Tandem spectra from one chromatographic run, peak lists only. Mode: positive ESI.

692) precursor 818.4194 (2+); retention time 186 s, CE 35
         #        m/e   Relative
         1   665.9842         20
         2   680.0700         45
         3   736.5169         73
         4   777.8692         43
         5   786.5833        100
         6   801.1237         17
         7  1065.4021         14
         8  1164.4409         44
         9  1165.6042         18
        10  1221.5383         14

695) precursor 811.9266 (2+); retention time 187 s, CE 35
         #        m/e   Relative
         1   666.9813         11
         2   680.3445         36
         3   681.0391         35
         4   723.5712         17
         5   736.9470         60
         6   737.5884        100
         7   788.8605         23
         8   794.5703         10
         9  1165.5557         16
        10  1166.4930         18

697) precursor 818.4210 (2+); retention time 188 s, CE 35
         #        m/e   Relative
         1   680.0129         55
         2   722.4377         14
         3   736.1996         54
         4   736.9447         26
         5   777.8277         35
         6   778.5255         17
         7   786.5845        100
         8  1065.4658         18
         9  1164.5226         36
        10  1165.5938         17

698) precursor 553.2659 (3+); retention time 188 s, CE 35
         #        m/e   Relative
         1   457.1553         24
         2   533.6097         26
         3   541.7903         35
         4   575.2944         21
         5   621.9501         25
         6   632.0238         41
         7   676.5115         23
         8   690.5815        100
         9   701.5671         22
        10   733.1217         25

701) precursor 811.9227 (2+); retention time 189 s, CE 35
         #        m/e   Relative
         1   667.0169          8
         2   680.7033         47
         3   681.4380         10
         4   723.5712         10
         5   737.1482        100
         6   737.9344         19
         7   788.9404         24
         8   794.1537         11
         9  1165.5129         11
        10  1166.5107         13

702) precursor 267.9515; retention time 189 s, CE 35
         #        m/e   Relative
         1   166.1209          6
         2   167.1736          3
         3   176.0978          5
         4   202.0673         18
         5   204.0092         35
         6   225.0248          4
         7   239.9262        100

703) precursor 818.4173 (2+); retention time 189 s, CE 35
         #        m/e   Relative
         1   665.9288         17
         2   679.9801         56
         3   736.2571         38
         4   736.8804         27
         5   777.7689         33
         6   778.4423         15
         7   786.5859        100
         8  1065.4814         16
         9  1164.4563         38
        10  1165.5159         18

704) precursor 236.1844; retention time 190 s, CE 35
         #        m/e   Relative
         1    86.0898        100
         2    87.1398         54

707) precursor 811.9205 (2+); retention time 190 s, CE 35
         #        m/e   Relative
         1   667.0258          9
         2   680.2020         22
         3   680.8412         37
         4   681.4426         11
         5   723.5372         12
         6   736.6740         39
         7   737.4321        100
         8   788.8706         23
         9  1165.6052         13
        10  1166.5350         15

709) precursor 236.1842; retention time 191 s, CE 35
         #        m/e   Relative
         1    86.1166        100
         2    87.1004         55

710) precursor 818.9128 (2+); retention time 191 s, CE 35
         #        m/e   Relative
         1   680.0814         58
         2   736.2818         46
         3   737.0736         52
         4   777.8336         46
         5   778.5995         21
         6   786.5853        100
         7   787.4456         19
         8  1065.4585         23
         9  1164.4698         41
        10  1165.4807         19

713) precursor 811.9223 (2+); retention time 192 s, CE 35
         #        m/e   Relative
         1   666.5778         24
         2   680.2217         29
         3   680.9638         67
         4   723.5263         17
         5   736.7914         62
         6   737.4251        100
         7   738.0383         30
         8   788.9748         38
         9   794.1160         18
        10  1166.4829         24

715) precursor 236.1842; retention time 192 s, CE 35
         #        m/e   Relative
         1    86.1201        100
         2    87.1437         57

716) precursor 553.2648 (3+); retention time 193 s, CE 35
         #        m/e   Relative
         1   451.3969         24
         2   481.3411         23
         3   541.8790         46
         4   575.2659         24
         5   631.8066         38
         6   676.4363         42
         7   690.4971        100
         8   701.6563         28
         9   733.0723         27
        10   747.0428         25

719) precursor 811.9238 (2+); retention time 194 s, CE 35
         #        m/e   Relative
         1   666.8985          8
         2   680.6780         46
         3   681.4734         11
         4   723.2332         13
         5   736.6909         36
         6   737.5017        100
         7   788.9886         26
         8   794.0013          8
         9  1165.5056         11
        10  1166.4564         13

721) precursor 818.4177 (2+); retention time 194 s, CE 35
         #        m/e   Relative
         1   666.0739         21
         2   679.9617         59
         3   736.4878         67
         4   777.9213         51
         5   786.5291        100
         6   801.1066         21
         7  1065.4100         21
         8  1164.4388         43
         9  1165.4535         19
        10  1221.5941         16

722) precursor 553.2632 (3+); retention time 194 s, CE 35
         #        m/e   Relative
         1   481.3542         19
         2   533.5048         25
         3   541.7830         29
         4   575.5023         31
         5   632.0089         64
         6   676.5288         38
         7   681.6266         20
         8   690.4493        100
         9   701.3445         20
        10   733.2205         26

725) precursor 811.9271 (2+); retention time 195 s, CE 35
         #        m/e   Relative
         1   666.7119         10
         2   680.3946         22
         3   681.0386         25
         4   723.2800         12
         5   737.2181        100
         6   737.9891         15
         7   788.9759         18
         8   794.2173          8
         9  1165.4863         10
        10  1166.5310         13

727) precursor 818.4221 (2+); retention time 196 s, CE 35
         #        m/e   Relative
         1   665.9212         16
         2   679.9806         50
         3   736.3089         49
         4   736.9598         16
         5   777.8746         40
         6   786.5934        100
         7  1065.3954         19
         8  1164.4899         42
         9  1165.5281         17
        10  1221.5889         16

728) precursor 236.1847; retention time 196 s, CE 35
         #        m/e   Relative
         1    86.0676        100
         2    87.1514         55

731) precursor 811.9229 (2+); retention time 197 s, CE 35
         #        m/e   Relative
         1   666.5971         21
         2   680.1666         32
         3   680.9579         54
         4   723.6053         16
         5   736.7969         49
         6   737.4290        100
         7   738.0295         27
         8   788.9524         33
         9   794.5421         11
        10  1166.6040         19

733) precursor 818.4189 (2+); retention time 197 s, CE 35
         #        m/e   Relative
         1   679.9986         60
         2   736.3145         34
         3   736.9415         25
         4   777.8014         36
         5   778.4338         16
         6   786.5565        100
         7   801.5589         14
         8  1065.4753         17
         9  1164.5105         48
        10  1165.5854         16

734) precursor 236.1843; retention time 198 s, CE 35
         #        m/e   Relative
         1    86.0974        100
         2    87.0989         56

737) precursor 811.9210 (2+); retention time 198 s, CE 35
         #        m/e   Relative
         1   666.9560         10
         2   680.1760         20
         3   680.9950         44
         4   723.3174         10
         5   737.1708        100
         6   737.9719         19
         7   788.8762         15
         8   789.4766          8
         9  1165.5049         10
        10  1166.5035         13

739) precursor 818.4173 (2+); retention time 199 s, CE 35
         #        m/e   Relative
         1   665.9959         23
         2   680.0008         68
         3   736.5949        100
         4   777.8104         50
         5   778.5510         27
         6   786.3329         86
         7   786.9623         61
         8   801.0673         25
         9  1164.5074         61
        10  1165.4791         27

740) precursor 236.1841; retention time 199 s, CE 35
         #        m/e   Relative
         1    86.0847        100
         2    87.0761         65

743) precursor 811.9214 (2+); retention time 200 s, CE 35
         #        m/e   Relative
         1   666.6572         14
         2   680.2087         25
         3   680.9559         44
         4   723.5058         16
         5   736.7543         38
         6   737.4750        100
         7   788.8175         23
         8   794.2214         17
         9  1165.5244         13
        10  1166.4943         18

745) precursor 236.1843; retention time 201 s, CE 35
         #        m/e   Relative
         1    86.0899        100
         2    87.1000         62

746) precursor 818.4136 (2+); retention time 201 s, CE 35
         #        m/e   Relative
         1   666.0529         18
         2   680.0146         55
         3   736.4758         69
         4   777.7787         40
         5   778.4235         14
         6   786.6016        100
         7  1065.4629         20
         8  1164.4735         46
         9  1165.5963         15
        10  1221.5120         15

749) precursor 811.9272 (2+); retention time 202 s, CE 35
         #        m/e   Relative
         1   667.0053          9
         2   680.3052         26
         3   681.0109         31
         4   723.3773         11
         5   737.1408        100
         6   737.9609         17
         7   788.8685         16
         8   794.1805         10
         9  1165.4840          8
        10  1166.5312         13

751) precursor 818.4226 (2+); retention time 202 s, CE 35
         #        m/e   Relative
         1   679.9713         49
         2   722.6356         16
         3   736.3688         48
         4   736.9733         19
         5   778.0191         56
         6   786.6020        100
         7  1065.4288         17
         8  1164.4838         42
         9  1165.5885         18
        10  1221.4673         15

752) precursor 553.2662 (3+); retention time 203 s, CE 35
         #        m/e   Relative
         1   457.0888         26
         2   533.9077         26
         3   541.8163         35
         4   575.5084         35
         5   621.9731         25
         6   631.7299         43
         7   632.4813         29
         8   676.5135         35
         9   690.5622        100
        10   701.6026         35

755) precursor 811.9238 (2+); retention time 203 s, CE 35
         #        m/e   Relative
         1   666.8827         10
         2   680.1472         26
         3   680.9114         41
         4   723.4767         15
         5   737.1981        100
         6   738.0803         19
         7   789.0015         21
         8   794.0398         12
         9  1165.5234         11
        10  1166.4747         15

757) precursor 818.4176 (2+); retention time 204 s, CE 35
         #        m/e   Relative
         1   666.0751         31
         2   680.0014         81
         3   736.2975         69
         4   736.9529         35
         5   777.8146         68
         6   786.3954        100
         7   787.0216         62
         8   801.0310         31
         9  1164.5100         64
        10  1165.5015         38

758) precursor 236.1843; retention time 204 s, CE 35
         #        m/e   Relative
         1    86.1062        100
         2    87.1123         56

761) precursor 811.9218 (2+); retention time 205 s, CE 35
         #        m/e   Relative
         1   666.6986         14
         2   680.1283         20
         3   680.9635         44
         4   723.6482         12
         5   737.1653        100
         6   738.0673         19
         7   789.0057         23
         8   794.1881         12
         9  1165.4537          9
        10  1166.4722         14

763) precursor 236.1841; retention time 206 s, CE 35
         #        m/e   Relative
         1    86.1039        100
         2    87.1526         58

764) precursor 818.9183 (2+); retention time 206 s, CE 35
         #        m/e   Relative
         1   666.0629         15
         2   679.7626         27
         3   680.4249         22
         4   722.5821         17
         5   736.5724         61
         6   777.9879         42
         7   786.6296        100
         8  1065.5027         17
         9  1164.4539         36
        10  1165.4923         20

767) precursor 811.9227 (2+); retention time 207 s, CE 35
         #        m/e   Relative
         1   666.9700         10
         2   680.1336         26
         3   680.9256         45
         4   723.4180          9
         5   736.6312         26
         6   737.4655        100
         7   788.8246         25
         8   794.0612         11
         9  1165.6134         10
        10  1166.4021         16

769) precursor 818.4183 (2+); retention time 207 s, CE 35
         #        m/e   Relative
         1   665.7525         14
         2   680.0801         64
         3   736.5622         75
         4   744.3979         17
         5   778.0778         53
         6   786.5777        100
         7   801.0104         22
         8  1065.4513         22
         9  1164.4080         46
        10  1165.5413         24

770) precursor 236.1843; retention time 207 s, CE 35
         #        m/e   Relative
         1    86.0636        100
         2    87.0665         54

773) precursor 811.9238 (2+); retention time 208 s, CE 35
         #        m/e   Relative
         1   666.6961         16
         2   680.6192         70
         3   681.4208         16
         4   723.4938         17
         5   736.7903         57
         6   737.5226        100
         7   788.8387         20
         8   794.2548          9
         9  1165.5088         12
        10  1166.5148         16

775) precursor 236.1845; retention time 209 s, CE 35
         #        m/e   Relative
         1    86.1112        100
         2    87.1119         60

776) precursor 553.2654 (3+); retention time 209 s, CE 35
         #        m/e   Relative
         1   532.3519         32
         2   541.9766         45
         3   575.2481         29
         4   576.0007         26
         5   621.9373         33
         6   631.9710         64
         7   676.4721         35
         8   681.8126         29
         9   690.5219        100
        10   701.5069         41

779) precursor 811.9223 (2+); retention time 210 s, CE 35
         #        m/e   Relative
         1   666.1044         13
         2   680.5587         65
         3   681.3956         16
         4   723.5286         12
         5   736.8693         65
         6   737.5449        100
         7   788.7396         22
         8   794.2505         16
         9  1165.4775         17
        10  1166.4907         17

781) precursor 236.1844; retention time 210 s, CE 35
         #        m/e   Relative
         1    86.0735        100
         2    87.1736         54

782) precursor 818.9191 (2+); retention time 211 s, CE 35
         #        m/e   Relative
         1   665.9993         16
         2   679.7940         34
         3   680.5493         25
         4   736.5189         60
         5   778.1550         44
         6   786.6369        100
         7   801.1259         19
         8  1065.4010         16
         9  1164.4856         35
        10  1165.4807         23

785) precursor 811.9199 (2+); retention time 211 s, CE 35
         #        m/e   Relative
         1   667.0139         10
         2   680.1827         21
         3   680.9312         46
         4   723.5798         11
         5   736.6484         28
         6   737.4599        100
         7   789.0067         21
         8   794.0927         11
         9  1165.6300         11
        10  1166.5425         15

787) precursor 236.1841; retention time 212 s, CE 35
         #        m/e   Relative
         1    86.1102        100
         2    87.1802         56

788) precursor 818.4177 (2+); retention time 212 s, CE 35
         #        m/e   Relative
         1   665.9656         19
         2   679.7837         38
         3   736.2708         57
         4   736.8840         34
         5   777.7601         37
         6   778.4578         17
         7   786.5995        100
         8  1065.3455         18
         9  1164.5188         46
        10  1165.6821         19

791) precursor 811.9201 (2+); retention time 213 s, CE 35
         #        m/e   Relative
         1   666.8923          9
         2   680.5823         54
         3   723.3705          7
         4   736.6646         25
         5   737.4365        100
         6   788.7997         13
         7   794.1810         10
         8  1067.5261          7
         9  1165.4921          8
        10  1166.5508         18

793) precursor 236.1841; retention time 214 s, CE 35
         #        m/e   Relative
         1    86.1154        100
         2    87.1931         60

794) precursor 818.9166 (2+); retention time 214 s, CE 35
         #        m/e   Relative
         1   680.1017         48
         2   736.2610         42
         3   736.9909         35
         4   777.7952         33
         5   778.6351         19
         6   786.5985        100
         7   801.2161         21
         8  1065.5242         17
         9  1164.5669         34
        10  1165.5526         21

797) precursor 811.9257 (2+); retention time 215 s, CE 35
         #        m/e   Relative
         1   667.0783         11
         2   680.1544         23
         3   680.9224         41
         4   723.4654         11
         5   736.6613         33
         6   737.4918        100
         7   788.9787         25
         8   794.1331          9
         9  1165.5771         10
        10  1166.6053         15

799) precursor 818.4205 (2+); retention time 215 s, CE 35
         #        m/e   Relative
         1   666.1518         16
         2   680.0423         46
         3   736.2551         41
         4   736.8918         24
         5   777.7438         32
         6   786.6000        100
         7  1065.4041         16
         8  1164.4880         45
         9  1165.6270         18
        10  1221.5167         16

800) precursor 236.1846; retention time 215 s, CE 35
         #        m/e   Relative
         1    86.0976        100
         2    87.0927         54

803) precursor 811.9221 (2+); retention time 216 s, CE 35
         #        m/e   Relative
         1   666.9235         16
         2   680.2397         34
         3   680.9810         51
         4   723.3022         17
         5   736.9025         82
         6   737.5527        100
         7   789.0104         36
         8   794.1117         17
         9  1165.5967         17
        10  1166.5305         19

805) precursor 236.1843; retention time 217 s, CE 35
         #        m/e   Relative
         1    86.0888        100
         2    87.0796         57

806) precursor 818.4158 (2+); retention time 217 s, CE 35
         #        m/e   Relative
         1   666.0629         15
         2   680.0665         44
         3   736.4800         62
         4   778.0887         48
         5   786.6047        100
         6   801.0604         14
         7  1065.3900         17
         8  1164.5021         41
         9  1165.5464         16
        10  1221.4854         15

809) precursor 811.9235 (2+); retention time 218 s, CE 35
         #        m/e   Relative
         1   666.6293         22
         2   680.2332         22
         3   680.9520         50
         4   723.3144         17
         5   736.8046         55
         6   737.5126        100
         7   789.0149         26
         8   794.2094         12
         9  1165.6299         16
        10  1166.5052         16

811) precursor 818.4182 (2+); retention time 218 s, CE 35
         #        m/e   Relative
         1   665.8535         13
         2   679.9889         55
         3   736.4564         69
         4   778.0189         46
         5   786.6040        100
         6   800.7404         12
         7  1065.4515         19
         8  1164.5029         39
         9  1165.5116         18
        10  1221.4077         14

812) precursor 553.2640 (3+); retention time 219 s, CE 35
         #        m/e   Relative
         1   457.0267         29
         2   533.5059         37
         3   541.4541         29
         4   547.5552         38
         5   575.5374         61
         6   631.9058         84
         7   690.3089        100
         8   690.9935         94
         9   701.5363         32
        10   733.0306         39

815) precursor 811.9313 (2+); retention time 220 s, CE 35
         #        m/e   Relative
         1   666.9511         12
         2   680.1971         23
         3   680.9813         56
         4   736.6539         40
         5   737.3438        100
         6   737.9696         31
         7   789.0657         28
         8   794.1187         15
         9  1165.5187         14
        10  1166.5455         17

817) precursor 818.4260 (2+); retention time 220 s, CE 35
         #        m/e   Relative
         1   666.0141         22
         2   680.0599         54
         3   722.6036         20
         4   736.5460         59
         5   778.0283         52
         6   786.6047        100
         7  1065.4011         19
         8  1164.5259         40
         9  1165.6226         19
        10  1221.5034         15

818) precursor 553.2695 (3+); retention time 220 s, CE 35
         #        m/e   Relative
         1   533.7215         29
         2   541.7761         33
         3   575.2809         24
         4   621.9177         29
         5   631.7713         31
         6   632.5120         31
         7   676.5230         35
         8   690.5143        100
         9   701.5533         28
        10   733.0861         23

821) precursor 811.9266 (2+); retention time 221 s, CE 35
         #        m/e   Relative
         1   667.0629         10
         2   680.2419         23
         3   680.9755         33
         4   723.1697         11
         5   736.6503         25
         6   737.4673        100
         7   789.0031         21
         8   794.1943          9
         9  1165.4817         10
        10  1166.5374         17

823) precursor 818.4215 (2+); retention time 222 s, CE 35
         #        m/e   Relative
         1   665.8350         11
         2   680.0021         50
         3   736.5278         67
         4   778.0223         48
         5   786.5947        100
         6   994.4750          9
         7  1065.5613         14
         8  1164.5055         43
         9  1165.6288         18
        10  1221.5537         13

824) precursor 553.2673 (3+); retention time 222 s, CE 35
         #        m/e   Relative
         1   451.4598         21
         2   541.5159         24
         3   542.2192         23
         4   575.5401         34
         5   631.7861         39
         6   632.5224         34
         7   676.3063         19
         8   676.9547         21
         9   690.4970        100
        10   733.1396         28

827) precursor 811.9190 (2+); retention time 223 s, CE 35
         #        m/e   Relative
         1   666.9603         12
         2   680.1614         19
         3   680.9293         43
         4   723.5229         13
         5   736.6807         31
         6   737.4429        100
         7   788.8232         23
         8   794.0879         12
         9  1165.5519         13
        10  1166.5253         13

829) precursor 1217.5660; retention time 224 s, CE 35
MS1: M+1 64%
         #        m/e   Relative
         1   541.9883         35
         2   581.5143         91
         3   608.4022         52
         4   610.3428         25
         5  1004.6643        100
         6  1171.5111         27
         7  1197.5808         14

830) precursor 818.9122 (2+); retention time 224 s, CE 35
         #        m/e   Relative
         1   679.8431         45
         2   680.5034         35
         3   736.3136         57
         4   736.9905         59
         5   777.7606         48
         6   778.5429         42
         7   786.3976        100
         8   787.0959         66
         9  1164.5310         58
        10  1165.5416         30

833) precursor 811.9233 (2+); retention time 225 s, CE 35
         #        m/e   Relative
         1   667.0267         11
         2   680.3120         22
         3   680.9947         38
         4   723.2651         14
         5   736.6503         35
         6   737.4655        100
         7   788.9714         31
         8  1165.7036         10
         9  1166.5380         14
        10  1223.5966         10

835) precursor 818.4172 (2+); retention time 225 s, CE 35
         #        m/e   Relative
         1   680.1114         34
         2   722.4787         15
         3   736.4982         53
         4   778.0997         40
         5   786.5634        100
         6   800.9563         21
         7  1065.4832         14
         8  1164.4535         36
         9  1165.6042         15
        10  1221.5120         14

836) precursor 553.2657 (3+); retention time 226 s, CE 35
         #        m/e   Relative
         1   533.6014         23
         2   538.4621         22
         3   541.7192         29
         4   575.5602         38
         5   631.7551         44
         6   632.5146         29
         7   676.5251         30
         8   690.5462        100
         9   701.5728         25
        10   747.0880         25

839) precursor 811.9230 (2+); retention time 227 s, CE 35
         #        m/e   Relative
         1   666.9195          9
         2   680.1721         22
         3   680.8425         36
         4   681.4637         13
         5   723.3601         18
         6   736.7026         32
         7   737.4601        100
         8   788.8302         15
         9  1165.4719         11
        10  1166.5144         18

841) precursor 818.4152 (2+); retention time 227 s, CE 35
         #        m/e   Relative
         1   666.0392         19
         2   680.0198         51
         3   736.5181         76
         4   777.8701         39
         5   786.5779        100
         6   801.0325         21
         7  1065.4208         16
         8  1164.4550         39
         9  1165.5396         15
        10  1221.4719         14

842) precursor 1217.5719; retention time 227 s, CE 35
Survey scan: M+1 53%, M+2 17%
         #        m/e   Relative
         1   394.9638         13
         2   568.1199         20
         3   570.3950         45
         4   577.4034        100
         5   608.2516         35
         6   609.3462         46
         7   625.3964         49
         8   763.4070         35
         9  1182.8585         20

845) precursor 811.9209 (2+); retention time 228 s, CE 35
         #        m/e   Relative
         1   666.9354         11
         2   680.1783         22
         3   680.9709         55
         4   723.5302         14
         5   736.8702         56
         6   737.5491        100
         7   789.0118         27
         8   794.1075         15
         9  1165.5206         12
        10  1166.5044         15

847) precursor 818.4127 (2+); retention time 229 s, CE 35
         #        m/e   Relative
         1   680.0969         50
         2   736.5238         59
         3   744.6276         17
         4   777.8646         31
         5   786.5762        100
         6   801.1339         15
         7  1065.4435         17
         8  1164.5081         33
         9  1165.5281         16
        10  1221.5212         15

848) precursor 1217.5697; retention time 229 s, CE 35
         #        m/e   Relative
         1   608.3401         95
         2   782.2048        100
         3   951.2917         32

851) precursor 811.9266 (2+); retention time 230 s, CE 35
         #        m/e   Relative
         1   666.5389         17
         2   680.0273         13
         3   680.7426         62
         4   723.5020         16
         5   736.8187         59
         6   737.5144        100
         7   789.0065         29
         8   794.1627         11
         9  1165.6024         16
        10  1166.5409         18

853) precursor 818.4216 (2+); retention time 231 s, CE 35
         #        m/e   Relative
         1   680.0058         62
         2   736.4910         84
         3   744.4954         20
         4   777.8066         27
         5   778.4421         17
         6   786.5944        100
         7   801.4019         16
         8  1065.5222         15
         9  1164.4905         43
        10  1165.5018         22

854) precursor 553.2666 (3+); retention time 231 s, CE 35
         #        m/e   Relative
         1   425.8869         34
         2   532.3234         35
         3   541.6794         41
         4   575.4111         38
         5   632.0721         84
         6   676.2902         31
         7   690.2951        100
         8   691.0238         61
         9   701.5709         28
        10   733.0895         39

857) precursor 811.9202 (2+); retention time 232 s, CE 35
         #        m/e   Relative
         1   666.9711         10
         2   680.2263         23
         3   680.9490         35
         4   723.4182         10
         5   737.1620        100
         6   737.9791         18
         7   789.0085         25
         8   794.1186         14
         9  1165.4866         10
        10  1166.4407         14

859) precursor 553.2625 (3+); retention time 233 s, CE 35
         #        m/e   Relative
         1   425.9533         20
         2   457.1949         22
         3   533.5392         22
         4   541.7927         41
         5   575.5015         30
         6   621.9174         22
         7   632.0442         57
         8   676.3046         22
         9   690.5435        100
        10   733.1151         32

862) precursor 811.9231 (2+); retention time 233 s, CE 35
         #        m/e   Relative
         1   666.6292         14
         2   680.6236         65
         3   681.4816         13
         4   723.3396         11
         5   736.7601         57
         6   737.4959        100
         7   788.9183         28
         8   794.0792         14
         9  1165.4944          9
        10  1166.5203         18

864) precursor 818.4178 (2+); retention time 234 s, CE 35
         #        m/e   Relative
         1   679.7695         38
         2   680.3976         20
         3   736.5236         61
         4   777.8455         37
         5   786.6271        100
         6   801.0296         20
         7  1065.4612         16
         8  1164.5432         42
         9  1165.5558         17
        10  1221.3916         14

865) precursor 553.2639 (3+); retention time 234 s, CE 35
         #        m/e   Relative
         1   425.8958         20
         2   457.0089         21
         3   533.5928         21
         4   541.9053         30
         5   575.4532         32
         6   631.9930         42
         7   676.5383         21
         8   690.4982        100
         9   701.5562         27
        10   732.9974         21

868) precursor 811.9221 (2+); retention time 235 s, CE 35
         #        m/e   Relative
         1   680.1475         20
         2   680.8568         31
         3   723.1487         12
         4   728.5303          7
         5   736.6730         27
         6   737.4365        100
         7   789.0797         21
         8   794.2302         16
         9  1165.4565         10
        10  1166.4924         13

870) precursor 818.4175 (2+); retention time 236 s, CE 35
         #        m/e   Relative
         1   666.0547         23
         2   680.0496         56
         3   736.4984         80
         4   777.9749         66
         5   786.5920        100
         6   801.0911         15
         7  1065.3740         15
         8  1164.5601         49
         9  1165.5106         17
        10  1221.5359         18

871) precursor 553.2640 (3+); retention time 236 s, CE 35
         #        m/e   Relative
         1   425.9923         33
         2   457.2594         32
         3   532.1309         31
         4   533.5714         44
         5   541.6998         69
         6   575.3847         67
         7   631.9967         93
         8   676.5201         48
         9   690.2781        100
        10   691.0567         85

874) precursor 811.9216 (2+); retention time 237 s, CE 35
         #        m/e   Relative
         1   666.9872         14
         2   680.2144         24
         3   680.9921         54
         4   723.5060         21
         5   736.9042         68
         6   737.5610        100
         7   788.9913         34
         8   794.1564         15
         9  1165.5500         16
        10  1166.4797         21

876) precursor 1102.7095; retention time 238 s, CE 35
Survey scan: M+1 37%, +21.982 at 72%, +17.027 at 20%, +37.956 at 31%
         #        m/e   Relative
         1   485.2715         23
         2   486.3365         21
         3   607.3600         11
         4   647.1708         19
         5   648.2015         35
         6   665.2751         85
         7   666.3430        100
         8   892.2053         18
         9  1044.4578         20
        10  1084.3795         56

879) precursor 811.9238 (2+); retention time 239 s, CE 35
         #        m/e   Relative
         1   666.6001         18
         2   679.9245         11
         3   680.6927         44
         4   723.1345         13
         5   736.4742         19
         6   737.2536        100
         7   737.9895         20
         8   788.9686         31
         9   794.1701         15
        10  1166.5315         14

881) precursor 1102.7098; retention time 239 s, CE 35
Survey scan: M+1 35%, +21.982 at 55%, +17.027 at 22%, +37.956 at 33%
         #        m/e   Relative
         1   485.2699         17
         2   486.3105         18
         3   647.2153         18
         4   648.2560         27
         5   665.2833         69
         6   666.2910        100
         7   892.4852         13
         8   971.4926         12
         9  1044.3645         27
        10  1084.6110         44

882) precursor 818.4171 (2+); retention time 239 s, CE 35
         #        m/e   Relative
         1   680.0124         48
         2   722.5298         14
         3   736.5110         71
         4   777.9256         59
         5   786.5870        100
         6   994.4105         13
         7  1065.4943         18
         8  1164.5093         42
         9  1165.5240         17
        10  1221.5077         14

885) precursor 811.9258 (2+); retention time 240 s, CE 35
         #        m/e   Relative
         1   680.2066         27
         2   680.9152         51
         3   723.4724         23
         4   736.6440         37
         5   737.3504        100
         6   737.9756         28
         7   788.9967         32
         8   794.2125         13
         9  1165.5623         13
        10  1166.4519         20

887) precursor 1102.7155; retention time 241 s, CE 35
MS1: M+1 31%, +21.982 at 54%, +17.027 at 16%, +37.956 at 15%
         #        m/e   Relative
         1   485.2691         17
         2   486.3339         19
         3   607.2906          9
         4   647.2462         19
         5   648.3424         23
         6   665.2748         69
         7   666.3268        100
         8   892.3582          9
         9  1044.4573         27
        10  1084.5272         45

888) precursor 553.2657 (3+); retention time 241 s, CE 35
         #        m/e   Relative
         1   425.9316         19
         2   457.1537         24
         3   541.7471         24
         4   575.5076         32
         5   632.0162         32
         6   676.4913         20
         7   681.8412         21
         8   690.5405        100
         9   701.6219         23
        10   733.1429         26

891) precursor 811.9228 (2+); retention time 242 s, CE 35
         #        m/e   Relative
         1   666.8416          7
         2   680.0087         13
         3   680.7330         38
         4   723.4066          9
         5   737.1693        100
         6   738.0034         14
         7   788.9551         19
         8   794.4129          8
         9  1165.6086         11
        10  1166.5459         13

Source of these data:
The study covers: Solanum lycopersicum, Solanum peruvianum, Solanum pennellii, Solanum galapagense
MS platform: LTQ-FT (Thermo Fisher Scientific)
Sample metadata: tissue: fruit; organism: Solanum pimpinellifolium; cultivar: LA1589
Project: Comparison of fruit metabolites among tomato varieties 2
